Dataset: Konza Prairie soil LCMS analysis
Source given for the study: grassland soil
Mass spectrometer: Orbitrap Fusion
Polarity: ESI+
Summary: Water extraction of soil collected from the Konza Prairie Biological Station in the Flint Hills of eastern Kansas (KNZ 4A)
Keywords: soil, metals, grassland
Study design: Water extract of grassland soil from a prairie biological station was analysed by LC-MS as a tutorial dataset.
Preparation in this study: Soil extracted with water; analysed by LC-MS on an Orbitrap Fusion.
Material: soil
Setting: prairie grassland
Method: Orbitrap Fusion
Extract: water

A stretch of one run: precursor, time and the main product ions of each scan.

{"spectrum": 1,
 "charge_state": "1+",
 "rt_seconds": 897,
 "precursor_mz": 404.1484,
 "peakList": [[126.9285, 4], [129.0014, 5], [146.9804, 5], [222.9517, 3], [240.0598, 3], [241.0906, 3], [250.9549, 8], [268.9301, 19], [283.0708, 9], [301.0029, 100], [317.0941, 4], [328.1100, 21], [360.1340, 38]]}

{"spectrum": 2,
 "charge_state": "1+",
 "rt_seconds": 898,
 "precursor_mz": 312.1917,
 "peakList": [[69.9071, 100], [71.9513, 7], [97.9322, 6], [116.0680, 15], [169.1226, 20], [197.0782, 6], [213.0987, 81], [215.1016, 87]]}

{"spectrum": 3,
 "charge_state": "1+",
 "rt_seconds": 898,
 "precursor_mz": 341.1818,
 "peakList": [[69.9500, 49], [83.0169, 12], [84.0296, 6], [115.9150, 47], [126.9749, 22], [155.1675, 6], [180.0179, 94], [181.0110, 100], [186.9989, 5], [204.7596, 10], [207.9881, 76], [209.0538, 44], [213.1181, 13], [218.8051, 11], [226.1713, 8], [231.1330, 3], [236.8144, 4], [260.3279, 3], [284.1107, 3], [306.2715, 4], [323.0867, 21]]}

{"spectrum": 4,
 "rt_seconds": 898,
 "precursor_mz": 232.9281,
 "peakList": [[72.0101, 25], [100.0247, 21], [100.9163, 17], [109.0101, 25], [114.9916, 41], [125.9950, 21], [128.0003, 27], [133.0593, 19], [135.0768, 14], [143.0663, 53], [144.1492, 18], [144.9991, 13], [154.9236, 16], [158.8580, 76], [159.7973, 25], [160.9689, 41], [168.8866, 13], [171.0455, 39], [172.9875, 23], [187.0180, 100], [204.8438, 39], [215.0720, 32]]}

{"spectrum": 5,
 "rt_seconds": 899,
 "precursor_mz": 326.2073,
 "peakList": [[69.9452, 52], [85.9624, 11], [116.0278, 18], [126.0969, 4], [183.0659, 23], [209.1945, 3], [210.9909, 7], [213.0958, 100]]}

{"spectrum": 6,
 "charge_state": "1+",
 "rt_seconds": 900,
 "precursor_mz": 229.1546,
 "peakList": [[70.0077, 25], [86.0665, 88], [115.9746, 100]]}

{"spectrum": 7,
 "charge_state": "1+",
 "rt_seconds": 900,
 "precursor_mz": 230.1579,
 "peakList": [[69.0512, 12], [69.9973, 40], [70.9654, 16], [85.9840, 100], [86.9615, 79], [116.0072, 97], [117.0069, 68], [195.1867, 4]]}

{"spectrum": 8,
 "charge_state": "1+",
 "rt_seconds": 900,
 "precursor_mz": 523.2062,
 "peakList": [[84.9755, 54], [85.9884, 33], [97.0273, 20], [126.8880, 88], [127.9078, 31], [144.9700, 100], [145.9578, 43], [148.9098, 6], [206.9921, 9], [214.9635, 6], [272.2916, 9], [302.0531, 9], [306.8373, 8], [310.2249, 7], [311.9214, 6], [312.8795, 8], [324.1334, 6], [368.8480, 6], [393.9828, 14], [443.9445, 8], [474.0465, 6], [490.0154, 6]]}

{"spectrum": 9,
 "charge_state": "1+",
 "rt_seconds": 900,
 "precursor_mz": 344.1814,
 "peakList": [[72.0231, 30], [83.9973, 7], [85.8922, 11], [101.9638, 7], [116.0198, 10], [126.8859, 3], [180.9867, 100], [183.0349, 19], [199.0472, 4], [201.0076, 9], [208.9435, 50], [215.0403, 47], [227.0832, 4], [236.9970, 4], [241.2110, 3], [245.1474, 25], [268.0987, 4], [327.0282, 18]]}

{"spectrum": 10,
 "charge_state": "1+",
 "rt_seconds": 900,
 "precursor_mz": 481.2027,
 "peakList": [[57.9795, 3], [59.8888, 11], [116.0265, 7], [119.9524, 5], [181.9555, 24], [200.1862, 30], [227.9070, 43], [243.1311, 8], [246.1472, 19], [277.9426, 3], [287.2320, 7], [305.1674, 100], [308.6957, 4], [333.2626, 4], [385.1055, 6], [434.9431, 4]]}

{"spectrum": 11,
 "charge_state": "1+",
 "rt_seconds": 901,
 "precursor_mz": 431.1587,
 "peakList": [[85.0650, 36], [98.9441, 100], [126.9715, 23], [127.9923, 33], [145.0432, 14], [187.0058, 35], [187.9609, 56], [205.0333, 22], [205.9941, 18], [208.8825, 17], [252.9470, 16], [260.9613, 16], [269.1700, 13], [280.8781, 14], [282.9943, 12], [285.1239, 12], [288.9580, 13], [296.7272, 27], [300.9056, 15], [303.1307, 31], [309.2041, 17], [341.0310, 23]]}

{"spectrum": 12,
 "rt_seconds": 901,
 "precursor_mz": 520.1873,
 "peakList": [[81.0794, 17], [96.8950, 44], [108.8458, 10], [114.9288, 14], [126.9818, 70], [133.0782, 19], [144.8408, 100], [161.0078, 30], [163.0411, 13], [172.9308, 18], [179.0315, 11], [185.0114, 9], [210.9429, 8], [223.1641, 10], [244.0812, 9], [256.8600, 11], [268.9410, 12], [287.2059, 22], [303.9510, 8], [305.0744, 73], [332.8081, 10], [502.1112, 15]]}

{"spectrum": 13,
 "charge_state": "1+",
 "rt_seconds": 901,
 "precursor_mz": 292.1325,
 "peakList": [[69.9815, 47], [118.0331, 100], [130.0236, 13], [146.9602, 7], [153.9119, 5], [227.9976, 3], [245.9669, 4]]}

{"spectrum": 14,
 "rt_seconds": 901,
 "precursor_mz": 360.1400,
 "peakList": [[83.9944, 10], [84.8701, 12], [88.0367, 11], [96.8806, 10], [115.9408, 10], [124.9773, 12], [127.0116, 16], [129.9706, 12], [137.9628, 11], [162.9966, 18], [167.0403, 16], [167.9763, 13], [181.0535, 13], [185.0725, 80], [199.0999, 14], [236.9858, 17], [244.9796, 100], [255.0906, 16], [296.1095, 11], [325.0235, 18], [328.0637, 11], [342.1675, 9]]}

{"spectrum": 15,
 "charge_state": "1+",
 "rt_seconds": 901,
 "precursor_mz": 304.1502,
 "peakList": [[68.9485, 36], [71.9404, 44], [83.9928, 14], [85.8784, 29], [100.9665, 6], [102.0605, 11], [111.0491, 63], [124.9780, 3], [127.9555, 4], [137.9329, 4], [143.1840, 7], [155.0433, 6], [155.9235, 6], [174.9690, 4], [183.0035, 100], [183.9552, 10], [187.0115, 26], [201.0902, 25], [204.0915, 10], [215.2586, 7]]}

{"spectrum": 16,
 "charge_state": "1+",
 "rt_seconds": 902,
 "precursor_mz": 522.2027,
 "peakList": [[68.8932, 6], [91.0316, 6], [96.9728, 30], [98.9296, 4], [127.0185, 100], [144.9614, 81], [162.8466, 19], [180.1613, 3], [241.0166, 3], [252.9759, 4], [281.9527, 4], [289.2259, 3], [324.9723, 5], [418.9413, 6]]}

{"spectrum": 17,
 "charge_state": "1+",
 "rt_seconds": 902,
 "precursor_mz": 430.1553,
 "peakList": [[68.8897, 19], [81.0084, 9], [84.9569, 39], [97.0886, 9], [98.9190, 17], [109.1122, 44], [127.0231, 86], [144.9018, 54], [169.0931, 7], [187.0120, 73], [196.9545, 9], [204.9659, 100], [214.8527, 13], [240.0077, 7], [279.1591, 7], [285.9142, 38], [303.0172, 13], [303.9342, 12], [308.8090, 8], [314.9659, 9], [323.3458, 9], [340.0330, 16]]}

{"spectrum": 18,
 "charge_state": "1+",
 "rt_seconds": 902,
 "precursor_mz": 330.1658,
 "peakList": [[69.9577, 100], [71.8888, 13], [86.0942, 4], [87.9517, 9], [90.9069, 23], [125.0762, 7], [149.0068, 13], [167.0001, 10], [169.0043, 4], [183.0798, 5], [184.9822, 50], [196.0416, 10], [213.0309, 9], [215.0641, 58], [217.0523, 56], [223.0883, 9], [224.9917, 36], [230.9953, 44], [253.0659, 6], [270.1801, 4], [295.1023, 19]]}

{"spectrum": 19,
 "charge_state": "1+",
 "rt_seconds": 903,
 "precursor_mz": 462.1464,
 "peakList": [[73.0537, 7], [90.9903, 14], [148.9378, 21], [166.8773, 11], [172.9556, 4], [223.0811, 7], [225.0800, 7], [324.9231, 8], [341.0256, 51], [342.8977, 3], [358.9110, 100], [361.3258, 3], [429.0133, 3]]}

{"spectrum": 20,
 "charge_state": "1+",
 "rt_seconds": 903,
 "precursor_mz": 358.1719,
 "peakList": [[70.0079, 83], [127.0033, 16], [130.0771, 44], [143.0192, 21], [147.0134, 69], [161.0237, 11], [171.0586, 14], [184.0792, 25], [194.9907, 40], [211.0910, 13], [213.0518, 11], [223.1389, 11], [227.0037, 23], [237.0335, 32], [244.0918, 100], [254.0956, 22], [261.0054, 10], [264.0920, 23], [281.2337, 13], [281.9634, 51], [307.0216, 46], [324.0340, 73]]}

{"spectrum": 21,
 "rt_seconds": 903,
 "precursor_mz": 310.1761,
 "peakList": [[69.9054, 42], [97.9252, 16], [116.0402, 9], [125.9575, 16], [148.8819, 5], [166.9726, 5], [213.0518, 100]]}

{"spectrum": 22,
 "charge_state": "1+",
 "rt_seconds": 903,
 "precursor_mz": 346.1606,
 "peakList": [[69.9532, 71], [74.0357, 11], [116.0711, 100], [125.0692, 6], [139.9409, 44], [158.0735, 26], [167.0167, 8], [181.0919, 11], [185.0273, 55], [198.9772, 8], [203.0881, 13], [213.0151, 8], [217.0971, 12], [227.0342, 6], [231.0726, 29], [241.1599, 11], [245.1656, 27], [257.0441, 6], [286.1097, 13], [303.9625, 28], [309.9904, 5], [311.0495, 17]]}

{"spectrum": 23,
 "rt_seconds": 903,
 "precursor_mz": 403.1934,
 "peakList": [[83.0118, 15], [83.8995, 51], [100.9286, 26], [115.9536, 22], [127.9996, 45], [129.0685, 68], [129.9808, 62], [146.0708, 40], [147.0135, 89], [194.9573, 27], [210.9713, 100], [212.0067, 30], [213.0379, 22], [223.0807, 24], [239.0732, 98], [240.0833, 81], [240.9875, 84], [257.0338, 52], [258.0038, 30], [306.0904, 15], [368.1656, 27], [385.0765, 40]]}

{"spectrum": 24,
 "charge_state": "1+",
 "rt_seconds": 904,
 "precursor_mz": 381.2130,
 "peakList": [[69.9327, 67], [97.9517, 9], [125.9706, 22], [141.0286, 64], [169.0831, 49], [187.0495, 50], [191.1076, 9], [195.0716, 32], [213.0751, 100], [221.1215, 8], [236.9069, 8], [242.8447, 9], [246.9462, 7], [255.1598, 15], [260.9158, 9], [272.8777, 24], [284.0788, 62], [286.9789, 9], [288.9024, 10], [310.1059, 23], [316.9270, 8], [363.0129, 8]]}

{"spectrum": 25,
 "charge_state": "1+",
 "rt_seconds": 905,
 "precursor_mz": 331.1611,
 "peakList": [[69.9865, 100], [87.0891, 12], [173.0439, 13], [184.0403, 17], [186.1757, 21], [190.1303, 13], [195.0478, 33], [215.1271, 14], [216.1467, 23], [217.0783, 80], [218.0226, 15], [226.0982, 19], [226.9988, 48], [231.1728, 11], [245.0288, 10], [251.0840, 19], [254.0585, 27], [255.1484, 100], [285.0688, 41], [296.1454, 15], [297.0873, 85], [302.9807, 73]]}

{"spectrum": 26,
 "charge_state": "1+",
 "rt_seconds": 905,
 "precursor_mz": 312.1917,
 "peakList": [[69.8897, 85], [71.9208, 14], [98.0993, 10], [116.0875, 14], [125.8867, 4], [169.0830, 19], [194.8962, 4], [197.1314, 6], [213.1018, 100], [215.0819, 66], [215.8195, 3]]}

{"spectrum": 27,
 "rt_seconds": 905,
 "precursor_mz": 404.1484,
 "peakList": [[83.9310, 5], [127.0620, 8], [128.1003, 5], [128.9902, 10], [130.0696, 7], [146.9890, 9], [212.0912, 9], [222.9797, 6], [224.0561, 6], [240.1526, 7], [240.9985, 14], [242.1866, 7], [251.0468, 7], [258.0476, 9], [269.0461, 24], [280.8607, 5], [282.9282, 13], [301.0471, 100], [317.0349, 5], [328.0854, 31], [360.0521, 48], [386.2606, 6]]}

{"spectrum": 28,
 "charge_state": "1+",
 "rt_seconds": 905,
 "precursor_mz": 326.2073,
 "peakList": [[86.0216, 17], [98.0639, 3], [116.0437, 14], [181.0397, 3], [183.1521, 23], [211.0885, 5], [213.0223, 100]]}

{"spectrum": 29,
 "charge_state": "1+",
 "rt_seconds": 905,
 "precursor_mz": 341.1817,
 "peakList": [[69.9315, 67], [83.0135, 9], [83.9795, 10], [115.9795, 47], [126.9400, 17], [149.0640, 5], [154.9405, 10], [162.1643, 4], [179.9743, 87], [181.0506, 100], [187.1469, 11], [198.0418, 7], [204.9784, 11], [208.0982, 83], [209.0722, 42], [210.0122, 4], [213.1490, 23], [219.0013, 12], [226.0629, 11], [229.9365, 5], [306.3013, 7], [323.1669, 13]]}

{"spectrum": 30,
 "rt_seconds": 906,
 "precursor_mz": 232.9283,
 "peakList": [[84.9088, 30], [99.8803, 8], [110.0200, 6], [113.9196, 7], [116.9001, 7], [122.8619, 8], [130.0294, 7], [140.8716, 55], [143.0289, 96], [145.1844, 9], [147.0237, 13], [154.9470, 13], [158.8733, 47], [159.8089, 22], [160.9175, 100], [170.1019, 8], [173.0596, 30], [174.0978, 13], [174.8575, 7], [176.9747, 10], [187.0424, 8], [214.9842, 15]]}

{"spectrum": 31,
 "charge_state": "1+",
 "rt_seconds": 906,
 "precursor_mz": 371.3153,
 "peakList": [[56.9005, 24], [69.9012, 18], [72.9619, 10], [100.9669, 58], [110.8719, 100], [127.1354, 15], [128.9832, 76], [146.8620, 35], [154.9276, 7], [156.9391, 33], [167.1566, 7], [187.0551, 13], [213.0402, 14], [240.0812, 6], [257.9373, 7], [263.0437, 8], [264.1314, 6], [277.8702, 6], [284.8019, 34], [292.7071, 7], [313.1649, 15], [338.9633, 9]]}

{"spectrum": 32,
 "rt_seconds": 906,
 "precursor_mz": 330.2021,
 "peakList": [[69.8865, 100], [72.0521, 11], [85.9655, 7], [90.9251, 23], [98.0148, 5], [98.9675, 4], [125.0550, 14], [148.9356, 20], [152.0578, 6], [167.0565, 10], [169.0094, 8], [183.0285, 4], [185.0724, 49], [194.9646, 6], [212.9481, 11], [215.0540, 54], [217.1287, 43], [223.0458, 13], [225.0232, 33], [231.1301, 56], [295.1215, 19], [312.2239, 4]]}

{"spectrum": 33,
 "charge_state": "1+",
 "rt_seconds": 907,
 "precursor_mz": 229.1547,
 "peakList": [[69.0833, 10], [70.0453, 26], [86.0669, 87], [115.9772, 100]]}

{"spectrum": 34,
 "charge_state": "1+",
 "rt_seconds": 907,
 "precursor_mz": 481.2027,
 "peakList": [[60.0233, 22], [116.1446, 4], [181.9632, 36], [191.9563, 4], [200.0691, 19], [210.0462, 9], [224.0929, 6], [228.0649, 35], [243.0110, 7], [246.0741, 25], [259.0771, 4], [270.1155, 4], [287.1648, 9], [305.1460, 100], [306.0161, 7], [319.2573, 5], [372.6868, 10], [377.4520, 5]]}

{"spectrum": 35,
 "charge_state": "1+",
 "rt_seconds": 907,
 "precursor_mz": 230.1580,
 "peakList": [[69.0222, 8], [69.9558, 41], [71.0011, 19], [85.9751, 95], [87.0723, 78], [115.9407, 100], [116.9456, 76]]}

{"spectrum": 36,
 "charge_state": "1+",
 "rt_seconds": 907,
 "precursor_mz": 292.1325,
 "peakList": [[69.9098, 43], [86.0508, 4], [117.9317, 100], [129.9380, 10], [146.9391, 9], [157.9552, 8], [174.0601, 4], [185.9853, 3], [204.2554, 3]]}

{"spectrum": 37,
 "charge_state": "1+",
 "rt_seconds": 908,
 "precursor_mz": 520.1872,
 "peakList": [[70.9044, 10], [81.0407, 11], [85.0440, 46], [97.0015, 47], [108.9143, 33], [126.8951, 83], [133.0161, 18], [140.9004, 9], [145.0088, 100], [160.9981, 65], [165.0125, 10], [173.0229, 16], [176.7877, 15], [179.0260, 13], [221.1494, 12], [241.0403, 32], [287.0964, 58], [295.9448, 10], [305.1751, 63], [340.1495, 10], [355.7947, 21], [391.1198, 9]]}

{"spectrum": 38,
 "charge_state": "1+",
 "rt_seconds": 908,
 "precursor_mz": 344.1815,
 "peakList": [[69.9575, 100], [83.9591, 7], [86.0967, 7], [116.1147, 9], [118.0156, 10], [169.0261, 3], [181.0616, 90], [183.0577, 31], [198.9413, 4], [209.0852, 50], [215.1676, 30], [237.0408, 3], [245.1175, 30], [246.9758, 4], [327.0302, 20]]}

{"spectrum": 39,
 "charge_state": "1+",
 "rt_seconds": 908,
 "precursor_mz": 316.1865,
 "peakList": [[74.0272, 6], [115.9997, 3], [126.9590, 5], [153.0388, 7], [155.0383, 3], [169.1478, 5], [171.0925, 19], [199.0701, 5], [215.0330, 100], [215.7983, 5]]}

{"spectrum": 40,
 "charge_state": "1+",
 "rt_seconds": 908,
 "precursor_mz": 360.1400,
 "peakList": [[84.8850, 15], [96.8938, 10], [101.9292, 12], [104.9569, 11], [116.1001, 16], [117.0309, 8], [126.9710, 11], [130.1440, 9], [144.9611, 20], [162.9699, 32], [167.1047, 18], [167.9711, 12], [184.1933, 8], [184.9662, 73], [195.0441, 9], [196.0863, 13], [213.1387, 13], [236.7949, 13], [245.0903, 100], [255.1033, 16], [265.0146, 9], [325.0762, 17]]}

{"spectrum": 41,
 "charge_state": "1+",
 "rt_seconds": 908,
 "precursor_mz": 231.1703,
 "peakList": [[69.9887, 6], [71.9577, 100], [86.1162, 23], [87.1124, 5], [115.9720, 7], [117.0260, 4], [117.9369, 7], [132.0182, 8]]}

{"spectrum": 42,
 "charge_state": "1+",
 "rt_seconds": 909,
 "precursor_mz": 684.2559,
 "peakList": [[73.0124, 6], [85.0642, 73], [126.9728, 65], [144.9575, 100], [145.8274, 5], [146.9767, 10], [162.9894, 11], [167.0432, 7], [174.1453, 6], [180.8782, 7], [191.8805, 6], [222.9854, 20], [246.9697, 24], [253.1737, 10], [258.9776, 14], [270.8514, 12], [318.0448, 11], [341.0384, 8], [421.3574, 4], [463.1548, 13], [496.5702, 6]]}

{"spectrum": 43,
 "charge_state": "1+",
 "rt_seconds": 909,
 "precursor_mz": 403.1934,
 "peakList": [[82.9112, 18], [83.9164, 54], [101.0895, 19], [116.0977, 11], [127.9856, 47], [128.9812, 59], [129.9942, 49], [146.0004, 29], [147.0713, 100], [194.9500, 23], [211.0586, 92], [212.0156, 42], [222.9845, 18], [239.0397, 92], [240.0474, 81], [241.0186, 62], [257.0629, 40], [258.0957, 31], [324.0667, 15], [352.1313, 11], [368.1398, 23], [385.2171, 29]]}

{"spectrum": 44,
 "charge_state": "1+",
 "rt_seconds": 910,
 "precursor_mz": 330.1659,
 "peakList": [[69.9368, 100], [71.9860, 13], [87.8863, 4], [90.9866, 16], [124.9326, 4], [142.9130, 4], [148.8994, 19], [167.0509, 10], [184.9905, 41], [196.0160, 4], [197.1224, 4], [197.9864, 4], [213.0649, 6], [215.0613, 49], [217.0903, 22], [223.1573, 8], [224.9632, 36], [226.9460, 4], [231.0081, 62], [249.0791, 5], [270.1186, 5], [295.1758, 11]]}

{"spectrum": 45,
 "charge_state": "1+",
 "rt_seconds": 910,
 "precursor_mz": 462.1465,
 "peakList": [[72.9728, 9], [91.0019, 10], [148.9008, 19], [166.9086, 10], [223.0794, 4], [225.0037, 8], [285.0118, 4], [303.7875, 4], [324.9030, 9], [340.9526, 40], [343.1312, 6], [358.9306, 100], [360.3707, 3]]}

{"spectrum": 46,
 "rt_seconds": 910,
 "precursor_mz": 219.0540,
 "peakList": [[72.0143, 33], [80.9223, 75], [82.9229, 44], [83.8952, 67], [84.9307, 38], [97.0908, 34], [99.9657, 35], [112.8619, 38], [128.9852, 29], [130.8255, 34], [135.0417, 54], [140.9396, 100], [144.9226, 38], [157.1348, 42], [158.8869, 59], [160.0466, 59], [160.9777, 84], [173.0061, 61], [176.8257, 61], [186.8875, 45], [203.1414, 89], [203.8823, 43]]}

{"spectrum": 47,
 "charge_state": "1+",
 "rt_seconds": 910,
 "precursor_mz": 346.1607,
 "peakList": [[69.8869, 47], [115.9721, 100], [125.1289, 7], [140.0166, 48], [157.9882, 26], [166.9800, 9], [167.9585, 8], [185.0352, 44], [195.0870, 8], [195.9597, 10], [199.1276, 6], [203.0086, 22], [213.0292, 12], [223.0742, 9], [227.1469, 7], [231.0844, 33], [241.1737, 12], [244.9041, 17], [269.0470, 9], [286.0829, 8], [304.0439, 12], [311.0572, 22]]}

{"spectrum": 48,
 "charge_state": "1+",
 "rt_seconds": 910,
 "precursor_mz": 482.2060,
 "peakList": [[154.0251, 6], [181.9503, 16], [183.1156, 20], [200.0572, 7], [201.1051, 24], [209.9591, 6], [211.0605, 10], [219.2464, 6], [228.1448, 21], [229.0101, 6], [243.1054, 8], [247.2289, 17], [257.0618, 9], [286.9727, 11], [294.0594, 6], [303.1429, 7], [305.1712, 61], [306.1513, 100], [335.2996, 9], [336.1008, 6], [351.4087, 8], [416.6812, 7]]}

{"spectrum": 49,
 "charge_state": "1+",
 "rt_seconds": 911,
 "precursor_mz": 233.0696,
 "peakList": [[71.9864, 20], [84.9143, 23], [114.8866, 12], [124.8350, 8], [129.8672, 7], [132.9071, 7], [134.9475, 5], [140.9385, 70], [142.0742, 10], [142.9076, 84], [154.9956, 12], [158.9243, 40], [161.0308, 100], [162.0709, 5], [172.9450, 25], [175.0520, 15], [179.0382, 6], [187.0513, 5], [190.9672, 7], [204.9581, 17], [215.0301, 12], [223.2117, 4]]}

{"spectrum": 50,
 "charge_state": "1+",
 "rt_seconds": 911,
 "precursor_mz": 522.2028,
 "peakList": [[69.0141, 11], [85.0175, 44], [91.0134, 8], [96.9038, 10], [109.0897, 9], [116.0011, 12], [117.1169, 22], [127.0417, 100], [144.9468, 80], [148.8791, 14], [162.9809, 29], [186.8386, 11], [261.1117, 8], [287.0536, 8], [296.8019, 16], [313.1577, 17], [355.1921, 12], [387.7785, 14], [401.0094, 19], [418.9401, 27], [448.6776, 10], [514.7532, 12]]}

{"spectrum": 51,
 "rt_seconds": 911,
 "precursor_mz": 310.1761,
 "peakList": [[69.9649, 41], [97.9362, 18], [101.0863, 3], [115.9570, 14], [126.0189, 15], [144.0088, 3], [149.0158, 4], [167.0335, 5], [195.0206, 6], [213.0339, 100]]}

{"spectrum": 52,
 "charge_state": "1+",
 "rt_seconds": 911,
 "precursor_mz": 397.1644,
 "peakList": [[70.0158, 89], [115.9862, 22], [125.8793, 31], [156.1856, 21], [156.9588, 100], [185.0106, 30], [189.9341, 16], [199.9388, 16], [203.0498, 38], [213.1297, 86], [216.8025, 29], [244.8105, 24], [254.7803, 16], [270.9930, 24], [274.7646, 18], [282.3336, 19], [284.9898, 82], [288.9206, 34], [300.2274, 62], [302.9754, 27], [319.0013, 16], [353.2654, 18]]}

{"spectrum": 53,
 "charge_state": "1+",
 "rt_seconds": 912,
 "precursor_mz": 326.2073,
 "peakList": [[69.9313, 48], [85.9508, 14], [97.9174, 5], [115.9596, 15], [183.1295, 18], [211.1066, 8], [213.0569, 100]]}

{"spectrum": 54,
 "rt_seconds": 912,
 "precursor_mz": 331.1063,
 "peakList": [[70.0883, 38], [71.0139, 15], [141.0141, 25], [142.8274, 58], [158.9485, 14], [160.9541, 69], [176.9235, 20], [186.0242, 17], [189.8369, 15], [204.9229, 33], [208.9717, 19], [216.0499, 17], [216.8973, 18], [226.1275, 18], [227.0342, 100], [232.0450, 24], [244.9699, 85], [255.0250, 43], [272.8928, 23], [285.1631, 26], [297.0429, 23], [302.8097, 33]]}

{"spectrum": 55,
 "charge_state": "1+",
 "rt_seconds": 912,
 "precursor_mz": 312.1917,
 "peakList": [[72.0171, 8], [98.0983, 6], [116.0161, 15], [169.1456, 25], [213.1314, 100], [215.1151, 23], [312.1906, 8]]}

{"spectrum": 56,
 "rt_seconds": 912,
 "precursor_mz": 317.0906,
 "peakList": [[69.9364, 52], [70.9546, 18], [71.9309, 4], [73.9986, 7], [74.9480, 6], [141.1353, 3], [153.1026, 10], [154.0254, 10], [158.9714, 5], [160.9833, 5], [169.0394, 3], [171.0999, 14], [172.0472, 10], [199.1213, 5], [200.0301, 5], [215.1093, 44], [216.1649, 100], [230.1015, 3], [271.0471, 3], [285.2091, 13], [303.2435, 6]]}

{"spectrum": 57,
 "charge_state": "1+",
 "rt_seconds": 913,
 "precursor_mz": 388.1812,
 "peakList": [[68.8850, 8], [70.9258, 14], [81.0576, 5], [82.8911, 5], [85.0109, 39], [96.8569, 5], [101.0488, 18], [105.0578, 12], [108.9428, 46], [110.0190, 4], [110.9611, 40], [113.0572, 6], [126.9811, 29], [128.9842, 43], [131.0662, 6], [141.0085, 100], [145.0120, 5], [146.9578, 22], [159.0164, 37], [169.0128, 4], [173.1681, 7], [195.2453, 5]]}

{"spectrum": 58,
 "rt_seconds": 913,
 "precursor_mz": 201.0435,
 "peakList": [[68.9601, 13], [71.9945, 36], [80.9907, 53], [85.0247, 22], [85.9284, 14], [87.0046, 11], [94.9848, 24], [96.9244, 13], [98.9148, 19], [109.0040, 100], [111.0755, 16], [121.0885, 17], [122.9864, 41], [136.9896, 33], [141.0169, 23], [142.0563, 13], [144.8863, 12], [150.9670, 18], [154.9468, 27], [158.8387, 12], [164.9896, 21], [184.1657, 81]]}

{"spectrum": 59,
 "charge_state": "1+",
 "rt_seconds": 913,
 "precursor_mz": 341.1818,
 "peakList": [[69.9440, 63], [82.9286, 11], [83.9284, 6], [100.9434, 10], [115.0066, 4], [116.0346, 57], [127.0455, 7], [128.9261, 6], [180.0770, 75], [181.0466, 99], [186.9069, 4], [197.9742, 5], [201.9771, 4], [205.0145, 11], [208.0669, 100], [209.0453, 46], [213.1051, 16], [217.2208, 8], [219.0977, 5], [225.9639, 8], [291.1855, 4], [323.1203, 10]]}

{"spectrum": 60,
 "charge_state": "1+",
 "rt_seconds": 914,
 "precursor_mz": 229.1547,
 "peakList": [[69.0501, 10], [69.9501, 27], [86.0540, 87], [115.9759, 100]]}
